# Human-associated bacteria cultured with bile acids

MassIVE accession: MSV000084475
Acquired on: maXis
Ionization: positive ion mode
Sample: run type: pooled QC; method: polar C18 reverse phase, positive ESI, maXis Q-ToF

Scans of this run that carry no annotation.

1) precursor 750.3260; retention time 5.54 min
731.9269 | 4
671.9065 | 4
633.9910 | 6
601.0938 | 4
597.0020 | 6
534.1924 | 4
532.8451 | 3
520.7283 | 3
491.2144 | 5
480.0607 | 4
455.7808 | 6
439.1486 | 4
438.7920 | 4
438.1964 | 11
437.1994 | 19
434.9772 | 3
407.9793 | 5
338.1284 | 7
337.1237 | 36
336.1215 | 100
332.7939 | 3
129.0563 | 4

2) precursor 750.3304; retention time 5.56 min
643.8325 | 6
639.0487 | 6
631.2475 | 5
605.8607 | 6
539.6850 | 6
533.3352 | 5
498.9909 | 5
496.7694 | 5
440.1974 | 5
438.1981 | 8
437.1831 | 15
423.3217 | 7
388.6829 | 5
381.0010 | 5
337.1265 | 20
336.1179 | 100
278.2444 | 5
234.1518 | 6
194.9376 | 5
168.9278 | 6
115.9635 | 8
90.9754 | 5

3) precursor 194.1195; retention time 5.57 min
188.9972 | 4
188.9292 | 5
180.9473 | 8
180.0789 | 6
176.0797 | 6
167.0905 | 7
167.0698 | 7
150.0966 | 10
139.0415 | 7
136.0450 | 13
135.0447 | 100
134.9806 | 8
121.0309 | 11
108.9345 | 4
107.0501 | 57
97.9938 | 3
97.0599 | 5
95.0471 | 5
92.9041 | 8
85.9452 | 6
84.9643 | 9

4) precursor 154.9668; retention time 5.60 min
153.1393 | 100
150.9719 | 11
141.9704 | 8
136.0096 | 7
133.9652 | 8
130.0688 | 11
115.9567 | 19
114.0414 | 8
111.0113 | 10
85.9440 | 7
84.9595 | 22

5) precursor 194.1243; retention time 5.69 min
189.0256 | 7
187.0779 | 9
186.9347 | 12
179.0775 | 7
150.9459 | 9
148.0876 | 7
136.9303 | 6
136.0413 | 10
135.0445 | 100
135.0123 | 6
117.9348 | 7
116.9370 | 9
112.9502 | 8
111.0807 | 11
108.0514 | 16
107.0492 | 64
99.9508 | 6
97.9893 | 7
96.9977 | 11
95.0364 | 7
94.0664 | 9
84.9613 | 8

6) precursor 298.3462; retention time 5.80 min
298.3506 | 80
277.0414 | 6
275.8898 | 6
273.9584 | 8
270.1171 | 5
250.8883 | 8
228.9199 | 9
226.9250 | 10
219.1490 | 10
214.2536 | 6
214.0352 | 5
211.0773 | 6
202.8912 | 5
202.1591 | 7
186.2222 | 100
184.2099 | 7
130.1050 | 5
129.9319 | 7
124.0222 | 6
117.9605 | 6
84.9597 | 20
79.0560 | 10

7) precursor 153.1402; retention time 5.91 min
153.1384 | 100
125.1017 | 12
122.1030 | 11
96.0813 | 34
75.9454 | 10

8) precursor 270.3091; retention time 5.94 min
268.1036 | 19
254.2502 | 21
250.9538 | 20
226.1711 | 17
219.2349 | 26
213.0296 | 23
211.1068 | 20
199.0318 | 20
193.9475 | 19
191.9182 | 20
190.9328 | 15
188.9291 | 20
187.2215 | 23
186.2195 | 100
184.9124 | 30
184.1098 | 14
175.8996 | 20
169.0958 | 28
156.9984 | 22
144.8840 | 21
137.0964 | 15
102.9724 | 16

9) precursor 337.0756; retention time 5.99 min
321.0364 | 52
308.0899 | 100
294.0919 | 49
284.9688 | 84
279.8975 | 65
273.0797 | 60
269.8748 | 55
262.0296 | 65
247.0854 | 45
244.9810 | 57
244.8708 | 48
222.9015 | 61
220.8471 | 49
218.8731 | 75
209.1958 | 62
209.0840 | 47
203.0208 | 44
107.0857 | 65
102.9510 | 45
97.0998 | 56
84.9608 | 55
80.9476 | 47

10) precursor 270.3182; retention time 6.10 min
270.3155 | 100
268.0945 | 3
254.2409 | 4
241.0910 | 7
220.9189 | 4
214.9077 | 6
204.1339 | 4
200.0388 | 8
192.9139 | 5
187.2285 | 7
186.2202 | 33
184.2082 | 5
184.1130 | 8
177.1108 | 5
175.9750 | 4
168.9484 | 8
148.0813 | 5
147.1196 | 6
121.1032 | 7
119.0597 | 5
115.9640 | 6
94.9012 | 5

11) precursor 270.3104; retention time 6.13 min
270.3138 | 100
254.2501 | 6
247.0838 | 3
236.9111 | 4
231.8980 | 5
231.1321 | 6
222.1359 | 5
209.0441 | 5
206.8961 | 8
186.2192 | 20
184.2076 | 8
184.1159 | 4
176.9347 | 5
161.1376 | 5
155.9851 | 7
132.9298 | 5
100.9351 | 5
98.0590 | 5
81.0687 | 4

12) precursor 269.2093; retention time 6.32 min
269.2098 | 61
263.0902 | 26
254.2477 | 29
244.9644 | 40
243.1300 | 17
231.0953 | 36
220.9014 | 44
215.9566 | 26
201.0815 | 38
186.2241 | 100
185.2071 | 35
184.2028 | 31
161.1238 | 31
155.8954 | 25
152.0680 | 27
142.1543 | 27
116.9554 | 27
109.0658 | 33
102.1263 | 34
79.0543 | 30

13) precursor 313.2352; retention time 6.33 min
313.2313 | 31
293.2179 | 26
272.1776 | 21
269.0983 | 64
268.0984 | 100
266.8192 | 26
249.9160 | 24
225.0318 | 24
214.2226 | 34
209.1179 | 24
190.0165 | 34
189.0057 | 29
187.0365 | 31
174.1116 | 29
168.9958 | 25
144.9873 | 26
124.0206 | 24
123.0424 | 27
116.1119 | 27
114.9563 | 35
95.0461 | 29
84.0807 | 33

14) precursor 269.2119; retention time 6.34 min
267.1145 | 29
235.0726 | 29
233.9326 | 32
230.9567 | 39
226.2534 | 39
223.0983 | 29
220.9147 | 27
187.2258 | 62
187.1328 | 27
186.2211 | 100
184.8851 | 28
184.1096 | 34
179.0833 | 29
156.8905 | 38
151.0716 | 34
146.9789 | 28
127.9631 | 43
123.1169 | 35
111.0797 | 33
105.0686 | 33
102.1306 | 29
91.0574 | 33

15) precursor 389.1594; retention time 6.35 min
325.0815 | 10
325.0543 | 13
324.0816 | 33
323.0724 | 33
307.0605 | 9
306.0726 | 18
305.0654 | 48
289.0453 | 8
287.0551 | 59
250.0431 | 11
249.0471 | 8
248.0432 | 63
247.0465 | 100
229.0325 | 46
213.0240 | 8
211.0226 | 21
173.9926 | 9
167.0810 | 11
165.0262 | 13
157.0177 | 7
111.0824 | 13
91.0534 | 27

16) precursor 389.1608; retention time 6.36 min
387.3738 | 8
334.1982 | 9
324.0827 | 13
323.0763 | 80
307.0084 | 8
305.0705 | 25
289.0501 | 11
288.0578 | 19
287.0564 | 65
269.0435 | 16
248.0464 | 18
247.0454 | 100
231.0341 | 11
230.0374 | 20
229.0710 | 12
229.0324 | 41
212.0247 | 13
211.0267 | 42
209.1689 | 11
172.9962 | 9
132.9761 | 8
91.0534 | 35

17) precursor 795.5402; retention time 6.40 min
795.5485 | 100
793.9037 | 7
750.0159 | 9
675.1363 | 8
611.4538 | 6
605.0049 | 6
600.6893 | 8
565.1060 | 8
560.0279 | 10
554.9436 | 7
549.7672 | 8
400.9254 | 7
377.0797 | 6
359.2364 | 7
303.2956 | 9
240.9622 | 6
200.9566 | 10
190.9250 | 6
189.0535 | 14
184.0724 | 7
168.8948 | 8
80.9466 | 6

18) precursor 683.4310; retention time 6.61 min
683.4338 | 100
681.3901 | 6
681.2880 | 5
658.3651 | 7
644.0081 | 7
534.0812 | 5
456.2894 | 8
432.2609 | 6
429.0850 | 5
395.8678 | 6
383.1631 | 7
360.0305 | 6
355.0658 | 5
343.2174 | 8
323.2517 | 8
302.9843 | 5
261.9304 | 9
253.2880 | 6
244.8377 | 5
229.9822 | 6
174.0925 | 6
132.9876 | 7

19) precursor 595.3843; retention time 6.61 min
595.3810 | 100
579.1592 | 6
439.4595 | 4
421.1800 | 5
361.7554 | 5
320.8725 | 7
319.2280 | 5
283.2686 | 5
281.0685 | 4
253.8717 | 4
252.8766 | 6
240.0757 | 5
236.9161 | 5
226.9568 | 4
216.0982 | 5
203.0576 | 4
189.0514 | 8
184.8930 | 15
158.9901 | 5
141.0927 | 5
139.0720 | 5
135.9698 | 5

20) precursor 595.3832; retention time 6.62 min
595.3820 | 100
593.4264 | 4
565.5178 | 6
533.3474 | 7
507.1251 | 4
453.2639 | 5
435.0032 | 5
412.7786 | 4
393.2593 | 6
356.7668 | 4
345.2277 | 5
265.0790 | 5
254.9009 | 4
252.8759 | 5
216.9331 | 5
215.0659 | 5
213.0523 | 8
200.9568 | 11
184.8923 | 5
114.9625 | 6
111.0830 | 8
90.9759 | 4

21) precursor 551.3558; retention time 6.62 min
551.3535 | 100
522.2189 | 10
465.2558 | 8
393.2087 | 6
389.2487 | 8
357.2231 | 11
347.1848 | 7
299.0597 | 9
287.9906 | 6
283.2828 | 6
282.2777 | 6
271.1443 | 7
265.2685 | 10
264.2641 | 32
253.2727 | 6
252.2693 | 7
243.0613 | 7
241.1473 | 8
184.0700 | 10
158.9609 | 9
128.9537 | 9
111.1181 | 8

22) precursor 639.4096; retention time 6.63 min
639.4066 | 100
637.1051 | 20
542.0637 | 10
509.2436 | 12
357.2495 | 13
352.8183 | 12
337.2177 | 10
305.2407 | 11
296.7861 | 11
284.1295 | 11
283.2555 | 10
230.9030 | 10
216.9251 | 11
212.9828 | 10
178.9955 | 11
162.9112 | 13
158.0989 | 17
154.0601 | 10
135.0008 | 10
123.0413 | 14
117.0705 | 12
101.0719 | 11

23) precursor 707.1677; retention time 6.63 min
707.1688 | 35
705.4377 | 7
629.9511 | 8
593.0636 | 7
567.4508 | 6
551.1054 | 9
550.8677 | 8
436.1739 | 7
364.9111 | 6
362.7603 | 6
357.0606 | 6
301.0538 | 6
287.0166 | 11
242.9386 | 7
237.9878 | 7
227.9595 | 7
227.8783 | 8
191.0360 | 6
184.0736 | 100
115.9521 | 8
104.1072 | 8
86.0946 | 9

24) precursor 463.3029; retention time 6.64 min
463.3026 | 100
439.1463 | 6
423.2137 | 7
419.3584 | 9
400.7796 | 9
384.3625 | 7
377.2416 | 6
363.1966 | 7
346.2371 | 7
312.8996 | 7
311.7941 | 7
309.8193 | 6
309.1656 | 7
258.0995 | 10
223.0577 | 8
196.0381 | 9
185.0748 | 6
184.8846 | 6
170.9816 | 8
162.9048 | 14
128.9567 | 6
127.0367 | 8

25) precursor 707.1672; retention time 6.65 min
707.1691 | 100
705.3136 | 7
704.5823 | 7
644.4197 | 8
543.9164 | 10
535.3667 | 7
534.9893 | 9
507.7865 | 9
487.2513 | 11
469.2353 | 8
437.2308 | 9
369.2507 | 7
355.0770 | 8
343.1223 | 7
287.1742 | 9
243.1055 | 8
220.0756 | 10
184.0734 | 71
179.1795 | 10
177.0388 | 7
83.0831 | 7
83.0589 | 9

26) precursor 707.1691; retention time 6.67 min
707.1693 | 100
591.4258 | 4
577.4088 | 3
392.3063 | 3
372.2237 | 4
357.0714 | 7
346.7751 | 3
344.2321 | 4
337.7760 | 4
237.2978 | 3
226.9515 | 4
224.9934 | 3
211.1776 | 4
185.8940 | 4
185.0757 | 5
184.0735 | 31
138.0579 | 4
135.9773 | 4
127.1133 | 4
115.9628 | 3
90.9766 | 8
86.0946 | 3

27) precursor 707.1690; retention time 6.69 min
707.1685 | 100
677.4238 | 2
662.9985 | 2
487.3569 | 1
398.2221 | 1
374.7486 | 2
357.0701 | 2
353.0397 | 2
336.1092 | 3
284.8174 | 2
226.9518 | 1
226.0447 | 2
225.0411 | 2
190.0974 | 1
185.0799 | 2
184.8885 | 2
184.0753 | 17
158.9635 | 3
130.1032 | 2
90.9778 | 1
86.0961 | 2
82.9439 | 2

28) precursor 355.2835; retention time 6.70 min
355.2816 | 100
353.2642 | 3
340.3507 | 4
252.1900 | 4
184.8865 | 5
177.0942 | 3
150.0587 | 4
133.0687 | 3
130.0806 | 4
124.0470 | 4
123.0471 | 4
119.0548 | 12
118.0694 | 4
115.0576 | 3
101.0433 | 12
97.1024 | 9
96.9955 | 4
90.9763 | 5
85.0964 | 4
81.0703 | 4
78.9833 | 10
77.0044 | 6

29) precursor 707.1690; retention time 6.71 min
707.1685 | 100
704.5051 | 1
699.1925 | 1
694.8065 | 2
369.1764 | 1
366.7863 | 1
357.0679 | 1
356.0722 | 3
344.2368 | 1
343.1322 | 1
300.0578 | 1
299.0662 | 2
284.8499 | 1
283.0494 | 1
264.2720 | 1
227.9546 | 1
192.0258 | 1
186.0754 | 1
184.0754 | 10
158.9653 | 2
92.0584 | 1
86.0971 | 2

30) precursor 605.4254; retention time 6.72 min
605.4271 | 100
518.3873 | 10
515.4636 | 8
442.8172 | 8
441.9762 | 8
437.3373 | 8
436.2340 | 11
431.7445 | 9
410.2610 | 11
379.2390 | 10
304.1516 | 8
286.8408 | 10
255.0052 | 7
232.9294 | 7
200.9520 | 14
185.8899 | 7
184.9768 | 8
172.1002 | 7
162.9069 | 9
158.9675 | 11
132.9857 | 10
118.9709 | 7

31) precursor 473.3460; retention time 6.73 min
473.3457 | 100
471.3359 | 16
458.2132 | 6
397.7875 | 4
377.3090 | 3
285.1248 | 2
284.2623 | 4
277.1771 | 6
240.0726 | 4
217.0144 | 4
200.9559 | 8
196.9134 | 5
186.9973 | 4
185.8889 | 4
184.8897 | 5
90.9759 | 5
82.9430 | 6

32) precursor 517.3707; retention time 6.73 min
517.3717 | 100
439.2225 | 9
317.2166 | 7
311.1262 | 6
304.1462 | 11
285.2730 | 9
275.2779 | 8
265.9771 | 10
258.2629 | 7
257.2589 | 7
247.0702 | 9
244.8464 | 9
233.2013 | 9
233.0386 | 8
229.8983 | 6
226.0448 | 11
209.1243 | 10
167.0579 | 6
138.0823 | 8
136.0058 | 6
111.9774 | 8
91.0546 | 8

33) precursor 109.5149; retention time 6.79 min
108.0090 | 10
107.0104 | 25
106.0167 | 24
104.9514 | 13
102.9587 | 12
101.9478 | 18
100.9574 | 11
98.9992 | 13
98.9621 | 48
98.0079 | 55
97.0122 | 100
88.9993 | 13
88.0043 | 81
79.9988 | 12
79.0014 | 29

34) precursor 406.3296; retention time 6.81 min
406.3302 | 100
375.3194 | 6
353.1926 | 8
332.8192 | 6
301.1418 | 8
296.3017 | 10
266.1755 | 6
264.2679 | 6
263.0347 | 6
250.1886 | 5
245.1502 | 5
201.0592 | 7
200.9575 | 7
181.0458 | 7
159.0372 | 9
149.0690 | 7
128.9505 | 6
122.0561 | 8
121.1041 | 8
115.9604 | 6
96.9935 | 12
83.0566 | 8

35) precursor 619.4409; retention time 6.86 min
619.4389 | 13
558.0129 | 32
541.0095 | 9
540.0061 | 100
478.9948 | 4
477.9877 | 36
475.9931 | 23
457.9897 | 4
455.9899 | 14
415.9705 | 15
413.9825 | 8
395.9655 | 4
394.9592 | 5
393.9731 | 18
373.9627 | 6
351.9582 | 8
331.9546 | 9
329.9568 | 5
291.9316 | 5
289.9444 | 4
287.9512 | 4
248.9805 | 5

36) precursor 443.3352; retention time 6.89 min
443.3365 | 100
441.2976 | 6
441.2451 | 7
408.8498 | 6
398.1654 | 6
386.9788 | 7
373.2663 | 5
369.8343 | 6
343.1776 | 10
310.7970 | 8
284.8108 | 6
249.1185 | 6
247.1285 | 7
207.0164 | 9
199.0789 | 5
186.8879 | 6
184.8895 | 33
162.9069 | 7
160.0752 | 6
158.9659 | 21
152.9765 | 10
90.9766 | 6

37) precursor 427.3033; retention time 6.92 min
427.3071 | 100
407.3210 | 9
342.8295 | 8
335.8213 | 7
320.3128 | 14
319.3021 | 7
317.1263 | 10
303.8272 | 6
301.1468 | 16
253.1930 | 8
252.8757 | 6
249.0491 | 11
213.0517 | 13
186.8891 | 8
184.8923 | 23
177.1002 | 7
169.0342 | 12
158.9632 | 28
153.0934 | 7
133.9872 | 16
97.0624 | 8
90.9766 | 29

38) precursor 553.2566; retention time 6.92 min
553.2543 | 100
551.6284 | 36
551.4705 | 9
550.6208 | 85
550.4078 | 13
463.2149 | 12
458.7426 | 10
419.1859 | 21
389.1736 | 10
355.0705 | 9
353.2754 | 9
346.7933 | 14
311.3068 | 10
296.3277 | 9
287.3079 | 12
283.2501 | 11
282.2666 | 11
280.8978 | 16
264.2737 | 19
200.9520 | 13
184.8895 | 14
90.9749 | 14

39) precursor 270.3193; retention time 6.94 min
270.3173 | 100
256.1449 | 2
232.1115 | 3
201.0663 | 2
198.2245 | 2
194.0732 | 2
193.9515 | 2
191.9963 | 2
188.2247 | 3
187.2202 | 2
186.2212 | 26
181.0850 | 3
178.0014 | 4
167.9917 | 3
138.1245 | 3
116.9728 | 2
112.9901 | 2
102.1291 | 4
100.1093 | 7
85.1023 | 7

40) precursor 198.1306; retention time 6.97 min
186.0795 | 9
182.1205 | 15
181.1166 | 10
181.0482 | 9
169.0430 | 12
159.9494 | 9
156.1720 | 8
154.0598 | 19
137.9647 | 6
128.9893 | 8
124.0832 | 7
123.0389 | 10
116.1463 | 10
116.0834 | 10
110.0982 | 9
96.9379 | 7
92.0602 | 19
91.0545 | 100

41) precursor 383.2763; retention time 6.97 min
383.2784 | 100
323.1822 | 4
287.1007 | 9
281.2913 | 6
262.8574 | 12
240.2703 | 9
208.0994 | 7
200.9944 | 7
198.9653 | 8
197.1701 | 7
185.8876 | 9
184.8923 | 26
183.1131 | 9
172.0100 | 6
163.0840 | 8
160.0448 | 11
129.0474 | 9
123.0433 | 15
80.9488 | 28

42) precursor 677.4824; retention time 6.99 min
677.4860 | 100
675.8155 | 8
675.3201 | 8
635.5051 | 10
438.2845 | 9
333.8896 | 11
311.2905 | 10
303.8500 | 9
275.9356 | 8
265.9018 | 8
256.8770 | 9
252.8758 | 11
242.9038 | 9
200.9522 | 55
184.8949 | 9
174.0231 | 9
158.9667 | 10
128.9587 | 9
127.1124 | 9
119.0885 | 9
108.9914 | 14
90.9799 | 21

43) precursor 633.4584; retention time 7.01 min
633.4550 | 100
631.2651 | 9
587.4018 | 7
518.1674 | 7
434.9853 | 7
430.9056 | 6
413.2875 | 8
410.3200 | 8
349.8539 | 6
332.8140 | 8
278.1437 | 6
252.8773 | 19
252.2717 | 6
245.8847 | 8
239.1644 | 7
226.9529 | 46
226.8793 | 8
189.1115 | 9
184.8895 | 17
158.9623 | 21
150.1648 | 8
90.9774 | 15

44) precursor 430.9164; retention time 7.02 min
429.2849 | 15
393.3530 | 11
387.2629 | 15
376.3315 | 13
359.1469 | 14
336.3286 | 9
320.0609 | 10
311.0317 | 10
301.1991 | 7
289.0703 | 11
252.8669 | 7
226.9541 | 50
211.1223 | 8
193.0827 | 6
184.8872 | 59
184.0725 | 9
158.9643 | 100
156.9595 | 9
119.0848 | 8
97.9162 | 7
90.9758 | 73
75.0243 | 12

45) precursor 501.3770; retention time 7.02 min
501.3734 | 100
461.6885 | 3
378.3401 | 3
284.8102 | 3
264.9326 | 3
260.8902 | 4
253.8785 | 5
252.8768 | 15
240.2336 | 3
226.9499 | 19
226.8738 | 3
223.1254 | 2
215.1102 | 3
213.0131 | 3
208.0875 | 3
196.1396 | 3
186.8847 | 3
185.8833 | 3
184.8904 | 33
162.9171 | 4
158.9624 | 19
90.9770 | 23
